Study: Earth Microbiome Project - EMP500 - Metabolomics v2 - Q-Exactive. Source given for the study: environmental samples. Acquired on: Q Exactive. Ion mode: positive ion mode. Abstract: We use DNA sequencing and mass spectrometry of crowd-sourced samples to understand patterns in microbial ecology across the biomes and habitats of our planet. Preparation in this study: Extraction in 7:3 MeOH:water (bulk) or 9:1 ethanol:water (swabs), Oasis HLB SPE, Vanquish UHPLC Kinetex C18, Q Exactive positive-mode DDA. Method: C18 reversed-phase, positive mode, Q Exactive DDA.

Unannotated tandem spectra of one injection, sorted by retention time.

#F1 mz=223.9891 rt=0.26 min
strong (>30%): 218.9834 218.9339 200.9229 190.9882 128.0191
medium (5-30%): 200.9730 172.9773 162.9937 146.0294 134.9982 130.0168 105.0032 100.0244 86.9929 84.9596
weak (<5%): 182.9124 165.9199 118.0347 110.0088 95.9534 80.9479 68.9826 67.9265 56.0314 53.9960

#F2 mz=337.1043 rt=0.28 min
strong (>30%): 337.1040 80.9480
medium (5-30%): 164.9205 82.9450
weak (<5%): 268.8718 207.0536 96.9219 90.9767

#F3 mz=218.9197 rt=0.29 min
strong (>30%): 82.9450
medium (5-30%): 200.9730 190.9884 90.9766
weak (<5%): 80.9479

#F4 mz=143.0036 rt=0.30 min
strong (>30%): 137.9981 119.9876 60.9509
medium (5-30%): 129.0202 106.0040 101.9770 101.0250 82.9450
weak (<5%): 143.0034 119.0357 102.0219 97.0759 78.9612

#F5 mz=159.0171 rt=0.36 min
strong (>30%): 136.0010 117.9904
medium (5-30%): 141.0069 99.9798 58.9538
weak (<5%): 159.0158

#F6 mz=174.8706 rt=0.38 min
strong (>30%): 149.0080 140.0028 137.9982 80.9480
medium (5-30%): 151.9377 150.0071 130.9977 119.9877 107.0008 105.0033
weak (<5%): 172.9726 133.9271 101.9768 68.9822 60.9511 60.0559

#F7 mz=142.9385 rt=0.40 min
strong (>30%): 137.9981 119.9875 60.9509
medium (5-30%): 120.0324 102.0219 101.9770
weak (<5%): 129.0204 78.9613 55.9348

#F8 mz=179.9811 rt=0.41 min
strong (>30%): 179.9807 118.0348 100.0242
medium (5-30%): 82.0138
weak (<5%): 174.9746 156.9645 123.0401 84.9595

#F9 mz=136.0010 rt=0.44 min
strong (>30%): 136.0010 117.9903
medium (5-30%): 99.9796 94.9744 58.9538
weak (<5%): 133.9809 122.0194 112.9848 94.8992 76.9640

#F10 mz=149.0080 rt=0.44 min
strong (>30%): 105.0334
medium (5-30%): 125.9607 121.0283
weak (<5%): 149.0084 143.9270 130.9662 107.9504 95.0492 89.9397

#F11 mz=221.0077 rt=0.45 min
strong (>30%): 197.9916 179.9811 100.0242
medium (5-30%): 221.0060 215.9043 150.8717 118.0349 84.9598 82.0141

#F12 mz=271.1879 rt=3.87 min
strong (>30%): 271.1878
medium (5-30%): 259.8134 253.0497 112.0750 87.0684

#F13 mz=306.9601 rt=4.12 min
strong (>30%): 306.9598
medium (5-30%): 228.0423
weak (<5%): 181.7852

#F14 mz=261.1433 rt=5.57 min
strong (>30%): 261.1440 62.9821
medium (5-30%): 104.9924
weak (<5%): 74.0278

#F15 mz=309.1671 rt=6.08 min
strong (>30%): 309.1670
medium (5-30%): 112.1054 109.8861 96.8747 58.0670

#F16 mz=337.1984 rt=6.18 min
strong (>30%): 337.1982 64.9777
medium (5-30%): 180.1641 95.0857

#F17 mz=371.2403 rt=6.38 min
strong (>30%): 371.2391
weak (<5%): 357.3787 240.2291

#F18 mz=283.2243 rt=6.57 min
strong (>30%): 283.2247
medium (5-30%): 211.0052 204.0010 95.0855 83.0855 81.0698 69.0701 57.0703 55.0548

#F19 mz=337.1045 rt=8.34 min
strong (>30%): 337.1043 64.9778
medium (5-30%): 328.3931 200.9520

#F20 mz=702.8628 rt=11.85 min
strong (>30%): 226.9515 158.9641 90.9766
medium (5-30%): 362.9257
weak (<5%): 430.9144 388.2070 294.9390

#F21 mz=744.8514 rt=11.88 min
strong (>30%): 200.9523 64.9777
medium (5-30%): 595.9611 404.9108 336.9277 90.9764
weak (<5%): 521.4193 441.4913 341.7506 331.2021 303.6926 220.2563 158.9647 125.0464 56.0474 55.9706

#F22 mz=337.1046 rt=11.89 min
strong (>30%): 64.9778
medium (5-30%): 337.1043 200.9522
weak (<5%): 90.9766

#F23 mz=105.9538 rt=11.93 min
strong (>30%): 97.0077 64.9277
medium (5-30%): 99.0032 78.9972
weak (<5%): 60.9870

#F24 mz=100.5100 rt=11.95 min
strong (>30%): 89.0020 59.9307
medium (5-30%): 98.0073 93.9560 90.9477 75.9456 72.9374 59.0608 58.9431 57.9353

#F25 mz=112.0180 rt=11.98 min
strong (>30%): 98.0072 89.0020 88.9524 70.9421
medium (5-30%): 106.9629 88.0042
weak (<5%): 107.0125 97.0095 79.9966

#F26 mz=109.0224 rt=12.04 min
strong (>30%): 86.0065 67.9352
medium (5-30%): 95.0117 77.0013
weak (<5%): 90.9476 88.9523 85.9456 74.9978 72.9374 70.9420

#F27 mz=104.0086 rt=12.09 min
strong (>30%): 97.0077 62.9295
medium (5-30%): 99.0033 78.9972 60.9869

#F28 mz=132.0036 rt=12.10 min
strong (>30%): 122.0192 113.9637 90.9477 88.0043 72.9374
medium (5-30%): 121.9661 115.9641 108.9583 99.0033 98.0073 97.0095 90.9033 89.0020 62.9295
weak (<5%): 117.9597 108.9138 103.9556 100.0245 73.0288

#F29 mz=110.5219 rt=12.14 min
strong (>30%): 87.0041
medium (5-30%): 97.0096 96.0093 88.0042 77.9990
weak (<5%): 108.9583 90.9477 72.9374
